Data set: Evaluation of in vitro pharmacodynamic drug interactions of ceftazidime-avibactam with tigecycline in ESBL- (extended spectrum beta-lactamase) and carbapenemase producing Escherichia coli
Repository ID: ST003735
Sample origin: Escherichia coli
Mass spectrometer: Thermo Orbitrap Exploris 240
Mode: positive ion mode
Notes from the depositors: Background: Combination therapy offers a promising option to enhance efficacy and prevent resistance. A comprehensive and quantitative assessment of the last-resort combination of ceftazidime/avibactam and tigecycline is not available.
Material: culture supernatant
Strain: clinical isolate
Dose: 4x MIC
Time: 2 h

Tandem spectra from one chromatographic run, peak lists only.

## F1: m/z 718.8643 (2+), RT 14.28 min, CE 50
{"peaks": [[171.077, 19], [187.107, 20], [228.402, 14], [228.434, 15], [357.177, 9], [625.303, 14], [625.805, 7], [718.865, 100], [1063.520, 9], [1249.592, 8]]}

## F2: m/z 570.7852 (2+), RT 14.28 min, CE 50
{"peaks": [[127.086, 28], [129.102, 100], [145.062, 20], [155.082, 30], [228.407, 51], [228.436, 34], [467.180, 21], [597.329, 27], [769.376, 35], [1076.082, 20]]}

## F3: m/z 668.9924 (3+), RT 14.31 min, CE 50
{"peaks": [[171.076, 26], [187.108, 17], [228.399, 28], [228.429, 67], [294.159, 20], [601.975, 19], [647.661, 100], [647.996, 50], [648.336, 34], [668.990, 24]]}

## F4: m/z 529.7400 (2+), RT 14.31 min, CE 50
{"peaks": [[129.102, 31], [159.113, 12], [171.076, 13], [178.442, 13], [203.103, 22], [213.390, 15], [228.418, 100], [368.505, 14], [566.757, 12], [625.849, 12]]}

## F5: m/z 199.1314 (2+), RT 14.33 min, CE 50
{"peaks": [[56.049, 8], [70.029, 33], [84.044, 25], [84.081, 100], [86.096, 19], [110.071, 48], [116.034, 42], [156.077, 41], [228.398, 8], [228.429, 24]]}

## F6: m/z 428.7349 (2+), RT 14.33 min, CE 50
{"peaks": [[101.071, 14], [102.780, 12], [129.102, 29], [185.639, 12], [228.408, 100], [228.439, 26], [233.208, 13], [286.971, 9], [364.708, 20]]}

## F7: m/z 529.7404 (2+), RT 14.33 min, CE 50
{"peaks": [[112.086, 24], [138.713, 18], [143.081, 18], [147.863, 17], [197.103, 30], [228.411, 92], [318.131, 34], [531.249, 100]]}

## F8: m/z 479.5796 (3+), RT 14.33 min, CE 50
{"peaks": [[228.410, 100], [228.459, 31], [242.910, 21], [435.644, 21], [695.616, 20], [756.460, 22]]}

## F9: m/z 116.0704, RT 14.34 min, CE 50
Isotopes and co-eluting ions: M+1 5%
{"peaks": [[70.065, 100], [116.070, 21]]}

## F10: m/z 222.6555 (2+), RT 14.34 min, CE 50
{"peaks": [[60.056, 29], [70.065, 100], [82.065, 18], [84.081, 14], [86.097, 15], [107.726, 13], [228.412, 46]]}

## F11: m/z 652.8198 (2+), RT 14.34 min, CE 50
{"peaks": [[138.735, 23], [141.066, 34], [143.081, 32], [171.077, 29], [171.428, 23], [228.385, 68], [228.404, 100], [228.455, 76], [644.312, 24], [652.823, 72]]}

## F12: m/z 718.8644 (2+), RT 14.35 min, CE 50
{"peaks": [[171.077, 18], [187.108, 23], [228.417, 47], [433.225, 8], [625.301, 16], [633.814, 8], [668.356, 9], [683.343, 12], [718.865, 100], [801.223, 8]]}

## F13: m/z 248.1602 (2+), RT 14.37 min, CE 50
{"peaks": [[56.050, 8], [70.065, 9], [74.060, 24], [84.081, 100], [114.055, 5], [129.102, 20], [130.086, 25], [147.112, 16], [228.425, 14], [248.160, 6]]}

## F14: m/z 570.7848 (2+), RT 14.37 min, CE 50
{"peaks": [[127.086, 25], [129.102, 100], [147.112, 11], [224.104, 11], [228.427, 64], [244.168, 10], [324.244, 11], [597.335, 29], [707.474, 11], [769.382, 26]]}

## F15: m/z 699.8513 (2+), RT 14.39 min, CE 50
{"peaks": [[147.113, 14], [171.077, 39], [228.417, 100], [388.220, 33], [409.455, 16], [898.403, 30], [983.491, 34], [984.483, 31], [1139.211, 15], [1242.693, 15]]}

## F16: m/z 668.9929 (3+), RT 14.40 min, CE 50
{"peaks": [[171.076, 13], [187.108, 25], [228.431, 23], [601.974, 13], [633.821, 17], [647.660, 100], [647.994, 91], [648.334, 30], [770.397, 12], [869.923, 23]]}

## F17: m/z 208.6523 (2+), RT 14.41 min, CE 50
{"peaks": [[60.056, 10], [70.065, 100], [84.044, 13], [84.081, 87], [86.096, 17], [129.102, 9], [130.086, 12], [181.097, 10], [228.415, 19], [242.199, 10]]}

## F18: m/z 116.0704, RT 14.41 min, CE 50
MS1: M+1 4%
{"peaks": [[70.065, 100], [116.070, 23]]}

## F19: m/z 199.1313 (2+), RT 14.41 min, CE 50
{"peaks": [[56.049, 7], [67.054, 4], [70.029, 19], [84.044, 12], [84.081, 100], [86.096, 10], [95.060, 5], [110.071, 47], [116.034, 26], [156.077, 42]]}

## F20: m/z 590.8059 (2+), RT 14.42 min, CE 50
{"peaks": [[127.087, 21], [178.926, 9], [228.417, 100], [244.165, 12], [419.928, 10], [590.811, 24], [684.343, 10], [852.445, 13], [909.460, 14], [937.446, 13]]}

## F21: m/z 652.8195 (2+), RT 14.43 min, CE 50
{"peaks": [[147.076, 28], [171.077, 20], [187.071, 18], [228.427, 100], [308.661, 18], [361.494, 20], [635.305, 27], [652.816, 83], [758.382, 19], [896.736, 21]]}

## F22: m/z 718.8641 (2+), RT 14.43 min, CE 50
{"peaks": [[228.426, 49], [396.200, 15], [442.718, 14], [718.863, 100]]}

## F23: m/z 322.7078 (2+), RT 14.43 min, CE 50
{"peaks": [[70.065, 16], [72.081, 13], [84.081, 100], [86.096, 24], [129.103, 11], [175.119, 13], [201.123, 5], [228.417, 37], [271.179, 5], [516.313, 9]]}

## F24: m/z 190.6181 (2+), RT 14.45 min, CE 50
{"peaks": [[56.049, 7], [83.060, 4], [84.081, 100], [86.097, 7], [95.060, 3], [110.071, 53], [156.077, 43], [228.427, 3], [251.151, 3], [269.161, 3]]}

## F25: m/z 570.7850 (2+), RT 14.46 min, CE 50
{"peaks": [[129.102, 82], [163.535, 28], [228.426, 100], [349.586, 27]]}

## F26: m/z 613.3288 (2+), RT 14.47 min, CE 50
{"peaks": [[166.061, 20], [167.093, 31], [195.088, 27], [228.405, 100], [228.437, 49], [239.114, 89], [262.140, 21], [352.200, 25], [375.224, 25], [613.329, 27]]}

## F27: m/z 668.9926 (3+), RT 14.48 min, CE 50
{"peaks": [[187.108, 24], [228.411, 26], [380.975, 12], [563.299, 13], [647.661, 100], [647.993, 62], [648.330, 22], [668.995, 19], [770.388, 15], [979.228, 11]]}

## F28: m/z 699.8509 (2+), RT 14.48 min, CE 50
{"peaks": [[147.112, 9], [171.077, 32], [228.406, 100], [228.438, 30], [363.407, 8], [387.311, 8], [388.221, 25], [625.248, 8], [983.485, 34], [1011.479, 12]]}

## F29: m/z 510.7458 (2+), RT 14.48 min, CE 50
{"peaks": [[109.660, 33], [120.080, 53], [130.284, 35], [133.984, 34], [142.500, 37], [143.081, 37], [228.413, 100], [670.131, 36], [738.396, 46]]}

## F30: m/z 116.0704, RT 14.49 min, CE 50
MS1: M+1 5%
{"peaks": [[70.065, 100], [116.070, 21]]}

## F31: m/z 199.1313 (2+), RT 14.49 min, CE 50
{"peaks": [[56.049, 7], [67.054, 4], [70.029, 5], [84.081, 100], [86.096, 8], [95.060, 4], [110.071, 49], [116.034, 7], [156.077, 41], [228.407, 4]]}

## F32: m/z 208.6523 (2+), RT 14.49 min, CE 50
{"peaks": [[60.055, 10], [70.065, 100], [84.081, 96], [86.096, 18], [112.087, 18], [129.102, 11], [130.086, 14], [157.108, 13], [228.412, 9], [242.198, 12]]}

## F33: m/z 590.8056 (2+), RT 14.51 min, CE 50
{"peaks": [[127.086, 36], [129.102, 15], [130.086, 15], [228.417, 100], [301.186, 18], [590.808, 26], [712.337, 26], [852.433, 16], [909.438, 15], [937.447, 25]]}

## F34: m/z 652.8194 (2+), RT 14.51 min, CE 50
{"peaks": [[228.406, 100], [228.438, 36], [422.175, 13], [426.183, 11], [588.808, 10], [621.347, 10], [652.823, 27], [745.492, 11]]}

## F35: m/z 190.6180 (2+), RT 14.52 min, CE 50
{"peaks": [[56.049, 7], [67.054, 3], [84.081, 100], [86.096, 8], [95.061, 4], [110.071, 45], [156.077, 40], [228.428, 5], [251.150, 3], [269.161, 3]]}

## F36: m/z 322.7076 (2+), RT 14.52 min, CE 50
{"peaks": [[70.065, 7], [72.080, 14], [84.081, 100], [86.096, 17], [129.102, 5], [158.093, 5], [175.118, 12], [201.123, 7], [228.413, 10], [516.315, 11]]}

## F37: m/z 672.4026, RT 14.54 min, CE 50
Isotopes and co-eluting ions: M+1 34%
{"peaks": [[92.684, 20], [116.330, 21], [127.806, 20], [144.775, 23], [168.361, 20], [228.396, 26], [228.418, 100], [273.812, 23], [305.073, 23], [401.679, 21]]}

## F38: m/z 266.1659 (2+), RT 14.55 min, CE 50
{"peaks": [[70.065, 58], [84.081, 97], [86.096, 17], [110.071, 19], [112.087, 14], [129.102, 23], [130.086, 12], [225.171, 10], [228.417, 100], [242.197, 13]]}

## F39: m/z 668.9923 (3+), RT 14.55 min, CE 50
{"peaks": [[154.938, 15], [156.643, 13], [171.076, 19], [187.107, 20], [217.544, 13], [228.417, 100], [535.616, 14], [647.661, 46], [647.998, 60], [1105.504, 14]]}

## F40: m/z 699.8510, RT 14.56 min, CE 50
{"peaks": [[83.898, 61], [84.081, 100], [86.060, 89], [86.096, 72], [108.019, 51], [108.972, 51], [130.911, 55], [304.163, 98], [318.260, 56], [388.220, 92]]}

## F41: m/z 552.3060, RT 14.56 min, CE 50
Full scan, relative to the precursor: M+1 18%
{"peaks": [[84.081, 38], [110.545, 16], [118.963, 17], [157.426, 14], [228.358, 18], [228.417, 100], [228.465, 19], [228.560, 14], [358.337, 16]]}

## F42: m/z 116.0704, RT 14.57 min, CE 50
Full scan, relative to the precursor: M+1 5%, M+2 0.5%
{"peaks": [[70.065, 100], [116.071, 21]]}

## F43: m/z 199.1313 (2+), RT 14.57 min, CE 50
{"peaks": [[56.049, 7], [67.054, 4], [70.029, 4], [84.081, 100], [86.097, 10], [95.061, 3], [110.071, 49], [116.034, 6], [156.077, 38], [228.411, 9]]}

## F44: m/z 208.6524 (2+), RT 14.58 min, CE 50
{"peaks": [[60.056, 8], [70.065, 100], [84.081, 92], [86.096, 20], [112.087, 21], [129.102, 13], [130.086, 11], [157.109, 12], [183.150, 8], [242.198, 9]]}

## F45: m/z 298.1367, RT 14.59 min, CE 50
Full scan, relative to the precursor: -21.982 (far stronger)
{"peaks": [[61.087, 57], [62.945, 50], [139.159, 60], [244.937, 55], [298.139, 100]]}

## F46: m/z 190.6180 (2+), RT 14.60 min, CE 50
{"peaks": [[53.462, 5], [56.049, 10], [83.061, 7], [84.081, 100], [86.096, 6], [86.995, 4], [110.071, 38], [156.076, 47], [186.312, 5], [228.426, 31]]}

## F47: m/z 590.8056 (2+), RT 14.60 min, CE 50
{"peaks": [[129.103, 35], [142.708, 26], [197.580, 27], [228.424, 100], [488.514, 28], [590.807, 83], [694.541, 28], [712.337, 32], [783.592, 32], [852.440, 40]]}

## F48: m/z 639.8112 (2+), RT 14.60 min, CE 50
{"peaks": [[171.077, 23], [175.118, 17], [220.564, 15], [228.408, 93], [390.704, 22], [518.201, 16], [582.299, 43], [619.307, 16], [639.812, 100], [950.467, 38]]}

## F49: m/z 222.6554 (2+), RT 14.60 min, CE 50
{"peaks": [[60.055, 32], [69.070, 8], [70.065, 100], [84.081, 17], [86.097, 18], [112.087, 9], [175.119, 11], [228.406, 25], [228.436, 9], [288.203, 7]]}

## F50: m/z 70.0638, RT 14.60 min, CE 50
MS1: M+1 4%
{"peaks": [[43.054, 1], [68.049, 1], [70.065, 100]]}

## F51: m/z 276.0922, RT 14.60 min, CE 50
{"peaks": [[56.049, 3], [84.081, 100], [101.107, 2], [129.102, 5], [259.128, 3]]}

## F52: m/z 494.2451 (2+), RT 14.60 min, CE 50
{"peaks": [[123.982, 12], [129.103, 21], [143.081, 13], [156.674, 13], [175.120, 17], [228.417, 100], [241.052, 13], [251.298, 11], [331.207, 16], [611.370, 11]]}

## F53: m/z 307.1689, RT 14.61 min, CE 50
{"peaks": [[70.065, 100], [71.068, 50], [78.965, 29], [84.081, 83], [110.071, 94], [131.036, 32], [240.283, 30], [298.332, 27], [307.168, 34]]}

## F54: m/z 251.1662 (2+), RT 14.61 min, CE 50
{"peaks": [[60.056, 12], [70.065, 56], [82.052, 9], [86.096, 30], [110.071, 100], [112.087, 9], [166.061, 10], [178.134, 21], [223.155, 11], [228.417, 27]]}

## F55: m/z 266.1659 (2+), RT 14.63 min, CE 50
{"peaks": [[60.056, 9], [70.065, 56], [84.081, 100], [86.097, 9], [88.039, 9], [110.071, 12], [112.087, 17], [129.103, 15], [130.087, 14], [225.171, 10]]}

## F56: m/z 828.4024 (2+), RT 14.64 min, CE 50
{"peaks": [[171.077, 32], [228.365, 21], [228.372, 23], [228.420, 100], [228.474, 19], [300.117, 21], [388.221, 22], [445.751, 14], [1240.588, 26], [1268.603, 16]]}

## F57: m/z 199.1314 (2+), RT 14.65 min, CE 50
{"peaks": [[70.065, 13], [72.081, 7], [84.081, 100], [86.097, 19], [88.883, 6], [110.071, 33], [116.034, 10], [156.077, 26], [228.401, 44], [228.433, 53]]}

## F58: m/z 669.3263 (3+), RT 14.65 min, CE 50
{"peaks": [[176.495, 5], [205.131, 5], [228.417, 100], [294.155, 6], [499.961, 5], [647.664, 16], [647.993, 17], [648.328, 7], [1430.437, 6], [1719.682, 7]]}

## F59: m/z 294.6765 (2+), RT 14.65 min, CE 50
{"peaks": [[70.065, 28], [84.081, 100], [86.096, 16], [129.102, 24], [136.075, 15], [153.262, 11], [164.418, 11], [197.103, 21], [214.130, 11], [228.410, 68]]}

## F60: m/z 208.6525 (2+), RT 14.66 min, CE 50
{"peaks": [[60.044, 22], [70.065, 100], [84.044, 13], [84.081, 77], [86.096, 12], [112.087, 20], [130.086, 9], [157.108, 12], [181.097, 11], [228.421, 32]]}

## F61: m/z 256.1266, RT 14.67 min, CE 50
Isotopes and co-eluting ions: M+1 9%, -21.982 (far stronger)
{"peaks": [[72.081, 39], [76.061, 36], [84.081, 70], [98.060, 35], [112.076, 92], [127.086, 62], [128.032, 69], [211.145, 100], [256.129, 54]]}

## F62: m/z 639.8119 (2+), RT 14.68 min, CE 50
{"peaks": [[171.077, 27], [228.406, 87], [228.436, 30], [265.670, 18], [338.108, 15], [582.302, 50], [582.803, 19], [639.814, 100], [877.151, 15], [950.461, 23]]}

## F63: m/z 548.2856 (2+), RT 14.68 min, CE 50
{"peaks": [[170.420, 12], [184.298, 13], [228.425, 100], [256.899, 14], [548.283, 29], [691.081, 15], [722.351, 16], [748.847, 19], [943.944, 16]]}

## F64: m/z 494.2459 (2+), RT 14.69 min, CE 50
{"peaks": [[129.103, 52], [173.055, 24], [175.120, 22], [228.403, 100], [228.435, 59], [331.209, 32], [446.240, 23], [480.120, 18], [744.396, 24], [838.391, 17]]}

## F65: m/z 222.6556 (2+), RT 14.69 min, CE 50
{"peaks": [[57.107, 6], [60.055, 13], [70.065, 50], [82.470, 6], [86.097, 9], [228.422, 100], [285.117, 6], [444.000, 6]]}

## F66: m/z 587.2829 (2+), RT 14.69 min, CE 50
{"peaks": [[228.398, 56], [228.430, 100], [303.180, 42], [587.283, 64]]}

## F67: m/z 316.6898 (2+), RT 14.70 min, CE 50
{"peaks": [[70.065, 24], [74.060, 9], [84.081, 90], [86.097, 21], [129.102, 13], [130.087, 10], [217.380, 7], [228.417, 100], [241.130, 13], [609.653, 7]]}

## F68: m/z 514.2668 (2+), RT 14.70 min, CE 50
{"peaks": [[107.175, 18], [127.486, 17], [143.118, 28], [205.406, 16], [228.417, 100], [228.474, 23], [352.938, 16], [575.950, 18], [811.297, 21], [843.741, 17]]}

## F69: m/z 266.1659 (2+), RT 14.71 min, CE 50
{"peaks": [[60.056, 9], [70.065, 59], [84.081, 100], [86.097, 11], [110.071, 20], [112.087, 16], [129.102, 15], [130.086, 10], [174.135, 9], [225.170, 15]]}

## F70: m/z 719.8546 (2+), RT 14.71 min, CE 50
{"peaks": [[160.444, 14], [171.076, 38], [228.400, 40], [228.432, 57], [487.802, 17], [541.257, 18], [634.805, 25], [719.856, 100], [1046.672, 15], [1291.730, 20]]}

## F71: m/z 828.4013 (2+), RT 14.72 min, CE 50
{"peaks": [[171.075, 69], [228.417, 100], [272.124, 16], [300.121, 18], [388.222, 56], [756.372, 16], [756.872, 16], [1124.536, 14], [1240.594, 48], [1268.605, 17]]}

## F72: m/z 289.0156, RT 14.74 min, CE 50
{"peaks": [[55.313, 7], [60.044, 52], [70.065, 9], [152.700, 6], [220.285, 7], [228.423, 100]]}

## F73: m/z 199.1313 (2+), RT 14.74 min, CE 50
{"peaks": [[70.065, 11], [70.533, 10], [74.096, 14], [84.081, 92], [86.096, 56], [89.792, 10], [110.071, 54], [156.076, 19], [228.395, 18], [228.427, 100]]}

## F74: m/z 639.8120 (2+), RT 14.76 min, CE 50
{"peaks": [[139.240, 35], [219.761, 36], [228.405, 56], [228.433, 61], [230.388, 30], [400.167, 35], [582.304, 50], [639.805, 100], [903.354, 37]]}

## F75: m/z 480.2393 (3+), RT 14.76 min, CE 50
{"peaks": [[171.078, 21], [189.031, 18], [218.899, 19], [228.368, 22], [228.420, 100], [359.320, 19], [501.243, 33], [501.741, 23], [549.772, 24], [630.609, 21]]}

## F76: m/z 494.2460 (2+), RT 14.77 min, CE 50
{"peaks": [[129.103, 44], [145.061, 19], [147.753, 10], [158.251, 11], [173.056, 24], [228.417, 100], [331.208, 32], [372.706, 30], [446.236, 16], [744.403, 19]]}

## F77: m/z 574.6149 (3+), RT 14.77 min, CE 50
{"peaks": [[167.688, 22], [170.248, 14], [199.920, 17], [209.596, 15], [228.399, 65], [228.431, 100], [261.200, 14], [369.175, 17], [711.360, 17]]}

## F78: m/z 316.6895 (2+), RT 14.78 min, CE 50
{"peaks": [[70.065, 24], [74.060, 22], [84.081, 100], [86.096, 24], [112.087, 8], [129.102, 16], [130.086, 15], [228.429, 12], [241.130, 19], [258.157, 9]]}

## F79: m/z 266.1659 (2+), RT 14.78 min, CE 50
{"peaks": [[60.055, 10], [70.065, 60], [84.081, 100], [110.071, 34], [112.087, 10], [129.102, 19], [130.086, 14], [225.171, 11], [228.419, 11], [231.124, 12]]}

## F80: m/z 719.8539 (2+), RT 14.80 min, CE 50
{"peaks": [[171.077, 20], [175.119, 6], [228.394, 7], [228.425, 43], [541.255, 19], [546.268, 6], [626.292, 16], [634.804, 30], [719.856, 100], [984.452, 12]]}

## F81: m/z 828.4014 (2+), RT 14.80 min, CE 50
{"peaks": [[171.076, 52], [201.091, 13], [228.406, 100], [228.437, 40], [242.114, 15], [291.218, 11], [300.119, 22], [388.218, 31], [854.564, 14], [1240.588, 31]]}

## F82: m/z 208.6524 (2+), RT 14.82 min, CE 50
{"peaks": [[69.070, 7], [70.065, 49], [84.045, 9], [84.081, 100], [86.096, 13], [112.087, 7], [175.119, 12], [181.097, 8], [228.428, 12], [288.203, 8]]}

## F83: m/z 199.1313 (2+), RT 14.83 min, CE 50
{"peaks": [[69.070, 16], [70.065, 14], [72.081, 17], [74.096, 12], [84.081, 100], [86.096, 87], [110.071, 42], [156.076, 12], [228.406, 12], [228.431, 14]]}

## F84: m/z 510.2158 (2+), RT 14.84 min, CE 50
{"peaks": [[138.426, 17], [175.408, 16], [228.410, 100], [261.033, 15], [510.218, 31]]}

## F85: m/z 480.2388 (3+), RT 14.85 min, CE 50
{"peaks": [[171.077, 17], [220.533, 12], [228.424, 100], [366.846, 12], [428.843, 11], [501.243, 41], [501.744, 19], [578.279, 25], [634.806, 13], [1359.423, 11]]}

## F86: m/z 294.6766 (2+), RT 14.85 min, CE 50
{"peaks": [[70.065, 15], [84.081, 100], [86.097, 26], [129.102, 13], [168.453, 8], [197.104, 24], [214.128, 9], [228.405, 42], [228.436, 17], [468.545, 8]]}

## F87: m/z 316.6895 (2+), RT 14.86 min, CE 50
{"peaks": [[70.065, 27], [74.060, 18], [84.081, 100], [86.096, 21], [112.087, 8], [129.102, 18], [130.087, 19], [228.420, 9], [241.130, 23], [258.155, 8]]}

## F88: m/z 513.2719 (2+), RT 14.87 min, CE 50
{"peaks": [[112.327, 15], [117.548, 14], [129.102, 68], [148.296, 12], [174.511, 14], [227.726, 15], [228.418, 100], [452.809, 14]]}

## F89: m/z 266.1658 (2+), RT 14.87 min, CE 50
{"peaks": [[70.065, 23], [72.081, 11], [84.081, 100], [110.071, 44], [114.607, 11], [129.102, 15], [175.119, 8], [228.418, 23], [231.125, 10], [249.134, 14]]}

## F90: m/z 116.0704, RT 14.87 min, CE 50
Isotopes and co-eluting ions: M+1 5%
{"peaks": [[70.065, 100], [116.070, 23]]}

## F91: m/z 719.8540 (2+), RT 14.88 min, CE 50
{"peaks": [[171.076, 26], [175.119, 9], [228.398, 21], [228.431, 41], [541.254, 17], [626.286, 9], [634.802, 19], [719.854, 100], [984.460, 15], [1000.368, 6]]}

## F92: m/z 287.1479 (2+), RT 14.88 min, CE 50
{"peaks": [[70.065, 83], [74.060, 99], [84.081, 44], [110.071, 100], [112.087, 24], [116.034, 35], [120.081, 60], [145.061, 36], [185.104, 35], [228.417, 70]]}

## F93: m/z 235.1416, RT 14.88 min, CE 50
{"peaks": [[56.049, 4], [57.053, 2], [84.081, 100], [85.084, 95], [110.071, 4], [129.102, 3], [130.106, 5], [218.121, 2]]}

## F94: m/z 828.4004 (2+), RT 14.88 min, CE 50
{"peaks": [[171.077, 25], [175.165, 8], [196.472, 9], [228.417, 100], [388.217, 11], [716.842, 11], [1240.594, 13]]}

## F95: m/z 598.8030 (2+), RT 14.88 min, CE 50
{"peaks": [[228.418, 100], [598.804, 25]]}

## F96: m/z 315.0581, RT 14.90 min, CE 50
{"peaks": [[67.979, 35], [70.029, 80], [84.044, 100], [170.045, 69], [198.218, 31], [217.082, 43], [263.220, 31]]}

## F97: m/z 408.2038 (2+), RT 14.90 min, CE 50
{"peaks": [[112.087, 13], [129.102, 10], [147.113, 12], [228.396, 29], [228.428, 100], [404.123, 12], [444.182, 20], [473.001, 9], [572.240, 16], [810.188, 10]]}

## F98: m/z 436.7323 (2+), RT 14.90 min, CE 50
{"peaks": [[129.102, 100], [129.273, 23], [228.397, 39], [228.432, 38], [228.454, 40], [331.208, 35], [372.704, 44], [446.233, 44], [573.254, 24], [631.359, 31]]}

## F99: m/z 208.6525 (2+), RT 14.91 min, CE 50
{"peaks": [[56.050, 5], [60.056, 8], [69.070, 5], [70.065, 39], [84.045, 9], [84.081, 100], [86.096, 21], [175.119, 14], [228.418, 46], [288.205, 10]]}

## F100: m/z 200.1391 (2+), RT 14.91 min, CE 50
{"peaks": [[51.504, 10], [56.050, 11], [70.065, 16], [84.081, 100], [86.096, 20], [99.056, 30], [175.119, 18], [183.112, 16], [228.399, 61], [228.432, 99]]}
